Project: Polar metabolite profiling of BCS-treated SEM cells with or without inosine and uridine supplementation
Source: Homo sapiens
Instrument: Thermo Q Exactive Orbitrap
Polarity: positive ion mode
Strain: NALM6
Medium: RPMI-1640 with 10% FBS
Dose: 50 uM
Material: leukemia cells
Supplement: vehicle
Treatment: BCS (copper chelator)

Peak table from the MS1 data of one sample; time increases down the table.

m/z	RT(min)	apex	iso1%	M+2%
295.211	4.74	2.1e5	-	-
420.149	4.74	1.9e5	-	-
246.069	4.74	1.8e5	-	-
736.574	4.74	1.5e5	-	-
720.587	4.74	1.4e5	-	-
835.602	4.74	1.2e5	-	-
716.557	4.74	1.2e5	-	-
86.117	4.74	1.2e5	-	-
147.080	4.74	9.7e4	-	-
84.056	4.74	9.5e4	-	-
138.116	4.76	9.4e5	-	-
216.098	4.76	8.6e5	-	-
560.045	4.76	6.8e5	22	-
219.097	4.76	5.2e5	-	-
132.098	4.76	4.7e5	-	-
264.079	4.76	3.7e5	-	-
393.285	4.76	3.3e5	-	-
718.572	4.76	2.7e5	57	-
71.939	4.76	2.5e5	-	-
132.142	4.76	2.4e5	-	-
534.401	4.76	2.4e5	-	-
719.465	4.76	2.4e5	58	-
785.503	4.76	2.3e5	62	-
540.331	4.76	2.0e5	-	-
738.446	4.76	2.0e5	54	-
86.099	4.76	2.0e5	-	-
252.119	4.76	1.8e5	-	-
567.063	4.76	1.7e5	-	-
697.450	4.76	1.5e5	-	-
468.389	4.76	1.5e5	-	-
807.516	4.76	1.5e5	-	-
517.421	4.76	1.5e5	-	-
394.170	4.76	1.4e5	-	-
829.530	4.76	1.4e5	-	-
290.269	4.76	1.3e5	-	-
705.582	4.76	1.2e5	-	-
170.096	4.76	1.2e5	-	-
368.263	4.76	1.2e5	-	-
400.305	4.76	1.1e5	-	-
139.050	4.76	1.1e5	-	-
123.080	4.76	1.0e5	-	-
381.170	4.76	9.2e4	-	-
235.092	4.78	6.6e5	-	-
366.186	4.78	4.5e5	-	-
746.604	4.78	3.3e5	-	-
84.508	4.78	2.6e5	-	-
763.992	4.78	2.4e5	-	-
118.053	4.78	2.3e5	-	-
744.589	4.78	2.2e5	-	-
444.032	4.78	2.0e5	-	-
673.410	4.78	2.0e5	-	-
741.478	4.78	2.0e5	87	-
556.105	4.78	1.9e5	-	-
760.960	4.78	1.5e5	-	-
675.437	4.78	1.4e5	67	-
548.504	4.78	1.4e5	-	-
434.311	4.78	1.1e5	-	-
141.123	4.78	1.0e5	-	-
815.697	4.78	1.0e5	-	-
309.227	4.79	3.4e5	-	-
606.369	4.79	2.9e5	-	-
118.120	4.79	2.9e5	-	-
474.009	4.79	2.8e5	-	-
736.431	4.79	2.1e5	-	-
217.082	4.79	2.1e5	-	-
376.259	4.79	2.0e5	-	-
780.456	4.79	1.9e5	-	-
172.141	4.79	1.7e5	-	-
174.057	4.79	1.3e5	-	-
650.395	4.81	4.1e5	64	-
620.435	4.81	3.1e5	-	-
118.083	4.81	3.1e5	-	-
560.326	4.81	2.9e5	-	-
716.434	4.81	2.8e5	77	-
792.588	4.81	1.7e5	-	-
184.060	4.81	1.4e5	-	-
190.107	4.81	1.4e5	-	-
84.620	4.81	1.4e5	-	-
214.090	4.81	1.4e5	-	-
133.108	4.81	1.3e5	-	-
790.557	4.81	1.3e5	-	-
72.050	4.81	1.2e5	-	-
305.268	4.81	1.2e5	-	-
771.568	4.81	8.8e4	-	-
103.050	4.83	4.7e5	-	-
212.164	4.83	3.2e5	-	-
738.949	4.83	2.1e5	-	-
628.883	4.83	2.0e5	-	-
242.175	4.83	1.5e5	-	-
477.950	4.83	1.3e5	-	-
90.547	4.83	1.3e5	-	-
824.483	4.83	1.2e5	-	-
720.551	4.83	1.2e5	-	-
773.586	4.83	1.1e5	-	-
131.081	4.85	5.2e5	-	-
672.408	4.85	4.0e5	63	-
206.066	4.85	4.0e5	-	-
584.356	4.85	2.8e5	64	-
785.586	4.85	2.8e5	-	-
422.337	4.85	2.0e5	-	-
760.461	4.85	1.9e5	-	-
275.069	4.85	1.5e5	-	-
838.627	4.85	1.4e5	-	-
368.315	4.85	1.2e5	-	-
269.211	4.85	1.1e5	-	-
227.102	4.85	1.1e5	-	-
648.379	4.87	3.5e5	40	-
604.353	4.87	3.4e5	-	-
694.420	4.87	3.2e5	88	-
692.404	4.87	2.9e5	43	-
432.279	4.87	1.8e5	-	-
782.471	4.87	1.8e5	-	-
652.410	4.87	1.4e5	-	-
87.399	4.87	1.1e5	-	-
247.088	4.87	1.0e5	-	-
245.194	4.89	2.3e5	-	-
606.871	4.89	2.2e5	-	-
262.092	4.89	2.1e5	-	-
562.343	4.89	1.9e5	-	-
224.076	4.89	1.6e5	-	-
169.061	4.89	1.5e5	-	-
112.050	4.89	1.2e5	-	-
814.686	4.89	1.1e5	-	-
158.045	4.91	1.9e5	-	-
814.461	4.91	1.7e5	-	-
216.087	4.91	1.6e5	-	-
230.175	4.91	1.5e5	-	-
608.385	4.91	1.4e5	-	-
196.060	4.91	1.2e5	-	-
151.058	4.93	2.2e5	-	-
156.067	4.93	2.1e5	-	-
394.352	4.93	2.0e5	-	-
476.306	4.93	1.9e5	-	-
175.148	4.93	1.5e5	-	-
156.078	4.93	1.2e5	-	-
869.941	4.93	1.2e5	-	-
157.078	4.93	1.1e5	-	-
134.035	4.95	5.0e5	-	-
164.092	4.95	2.2e5	-	-
107.065	4.95	1.6e5	-	-
147.092	4.95	1.4e5	-	-
187.071	4.95	1.2e5	-	-
702.538	4.95	1.2e5	-	-
309.126	4.95	1.1e5	-	-
198.149	4.97	2.1e5	-	-
164.055	4.97	1.9e5	-	-
314.146	4.97	1.7e5	-	-
151.057	4.97	1.7e5	-	-
403.118	4.97	1.1e5	-	-
134.031	4.97	9.7e4	-	-
790.620	4.99	3.0e5	-	-
71.939	4.99	2.4e5	-	-
144.081	4.99	2.1e5	-	-
155.075	4.99	1.9e5	-	-
472.275	4.99	1.4e5	-	-
380.336	4.99	9.7e4	-	-
155.069	5.01	1.0e6	-	-
135.027	5.01	5.6e5	-	-
123.092	5.01	4.3e5	-	-
137.045	5.01	4.1e5	-	-
140.044	5.01	4.1e5	-	-
532.384	5.01	3.0e5	-	-
256.175	5.01	2.4e5	-	-
516.301	5.01	2.1e5	-	-
296.097	5.01	1.9e5	-	-
132.081	5.01	1.9e5	-	-
283.078	5.01	1.7e5	-	-
719.576	5.01	1.5e5	-	-
577.413	5.01	1.3e5	-	-
198.104	5.01	1.3e5	-	-
400.305	5.01	1.2e5	-	-
371.314	5.01	1.2e5	-	-
368.424	5.01	1.1e5	-	-
221.121	5.01	1.1e5	-	-
461.206	5.01	1.1e5	-	-
294.115	5.01	1.0e5	-	-
274.274	5.01	9.0e4	-	-
216.134	5.02	1.0e6	-	-
163.071	5.02	2.4e5	-	-
118.065	5.02	2.3e5	-	-
270.315	5.02	2.2e5	-	-
157.071	5.02	1.8e5	-	-
218.102	5.02	1.1e5	-	-
156.020	5.02	1.0e5	-	-
793.591	5.02	8.6e4	-	-
280.162	5.02	7.9e4	-	-
175.071	5.04	6.6e5	-	-
276.088	5.04	1.6e5	-	-
166.053	5.04	1.4e5	-	-
745.592	5.04	1.2e5	-	-
124.039	5.04	9.2e4	-	-
705.582	5.04	9.1e4	-	-
161.092	5.04	8.4e4	-	-
159.092	5.06	3.1e5	-	-
127.073	5.06	2.0e5	-	-
203.062	5.06	1.2e5	-	-
123.080	5.06	1.0e5	-	-
144.102	5.06	1.0e5	-	-
204.134	5.08	3.1e5	-	-
192.138	5.08	2.4e5	-	-
